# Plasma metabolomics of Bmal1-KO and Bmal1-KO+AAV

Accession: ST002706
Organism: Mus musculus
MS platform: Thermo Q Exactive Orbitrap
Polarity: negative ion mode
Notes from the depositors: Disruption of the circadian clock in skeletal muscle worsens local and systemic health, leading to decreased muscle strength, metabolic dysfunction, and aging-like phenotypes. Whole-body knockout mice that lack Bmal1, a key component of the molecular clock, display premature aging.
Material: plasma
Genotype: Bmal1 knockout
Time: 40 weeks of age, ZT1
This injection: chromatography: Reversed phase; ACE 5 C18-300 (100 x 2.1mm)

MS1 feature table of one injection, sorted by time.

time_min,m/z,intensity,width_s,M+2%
13.18,802.560,3.9e5,48,-
13.18,229.181,2.9e5,3,-
13.18,507.273,2.9e5,6,-
13.19,850.560,7.6e5,48,23
13.19,271.228,3.5e5,3,-
13.19,248.960,1.9e5,3,-
13.19,129.976,1.2e5,3,-
13.20,180.973,2.4e5,4,-
13.21,157.012,6.4e5,5,-
13.21,241.181,2.5e5,3,-
13.22,680.317,7.7e5,2,8
13.22,602.302,2.0e5,2,33
13.22,363.181,3.5e5,4,5
13.22,552.305,2.6e5,3,-
13.23,656.316,5.5e5,3,8
13.23,591.338,3.0e5,3,-
13.23,526.288,2.9e5,2,-
13.23,578.301,1.8e5,3,40
13.24,528.304,3.3e5,4,-
13.24,293.176,3.2e5,4,-
13.25,431.244,2.9e5,5,-
13.26,505.308,3.3e5,4,-
13.28,554.302,5.2e5,6,37
13.28,608.356,1.4e5,5,-
13.28,224.093,2.1e5,3,-
13.30,266.103,1.8e5,3,-
13.30,386.236,1.3e5,4,-
13.31,309.174,3.3e5,4,-
13.31,295.227,2.1e5,4,-
13.31,700.305,1.5e5,5,-
13.31,377.196,1.9e5,5,-
13.34,277.180,4.2e5,3,-
13.34,277.144,3.0e5,6,-
13.34,502.294,2.5e5,3,-
13.35,614.345,4.4e5,3,7
13.36,526.293,4.0e5,3,-
13.36,452.278,9.2e5,3,4
13.38,271.228,4.0e5,4,-
13.40,257.175,2.2e5,3,-
13.41,174.956,7.3e5,22,-
13.41,552.330,5.5e5,4,-
13.41,229.181,1.4e5,4,-
13.42,180.973,3.0e5,22,-
13.42,158.978,2.8e5,22,-
13.42,553.334,1.6e5,4,-
13.42,827.563,1.5e5,23,-
13.43,353.200,2.5e5,4,5
13.44,248.960,2.4e5,12,-
13.44,102.956,1.2e5,12,-
13.45,129.976,1.4e5,21,-
13.46,550.351,1.2e5,4,-
13.47,309.168,1.7e5,3,-
13.48,526.293,4.0e5,3,8
13.48,658.332,1.1e5,3,10
13.48,552.273,1.4e5,3,-
13.48,502.294,5.5e5,4,-
13.50,277.192,1.4e5,3,-
13.51,397.226,1.3e5,4,-
13.51,311.222,4.6e5,3,-
13.52,299.222,2.0e5,3,-
13.52,676.305,1.6e5,4,-
13.53,480.305,2.8e5,4,5
13.53,530.301,3.3e5,4,-
13.54,532.299,1.2e5,4,-
13.55,947.609,2.6e5,2,16
13.56,520.265,4.8e5,3,-
13.56,317.212,5.1e5,3,2
13.60,526.293,7.6e5,3,6
13.60,614.345,5.8e5,3,8
13.60,271.228,6.2e5,3,3
13.60,421.226,1.8e5,4,7
13.61,659.337,1.4e5,5,-
13.61,580.317,1.1e5,4,-
13.62,377.196,2.3e5,3,5
13.62,830.589,1.2e5,23,-
13.62,658.333,4.0e5,5,-
13.63,363.215,1.4e5,3,-
13.64,455.316,1.6e5,3,-
13.64,243.196,1.7e5,5,-
13.64,828.573,1.7e5,23,-
13.65,802.559,5.8e5,23,19
13.65,826.560,2.9e5,23,-
13.65,345.131,1.4e5,3,-
13.65,876.575,1.3e5,23,-
13.65,297.244,2.2e5,3,-
13.68,676.304,1.3e5,2,-
13.68,610.325,1.3e5,9,-
13.69,532.298,2.0e5,8,-
13.70,531.304,1.7e5,8,-
13.70,481.308,3.9e5,5,-
13.70,528.310,2.2e5,3,-
13.71,614.346,7.0e5,4,-
13.72,530.301,5.8e5,8,-
13.73,541.640,1.3e5,5,-
13.73,267.196,2.5e5,3,-
13.75,438.299,1.2e5,3,-
13.75,973.623,2.5e5,3,20
13.76,609.321,5.0e5,9,-
13.79,676.305,1.5e5,6,-
13.82,248.960,1.3e5,6,-
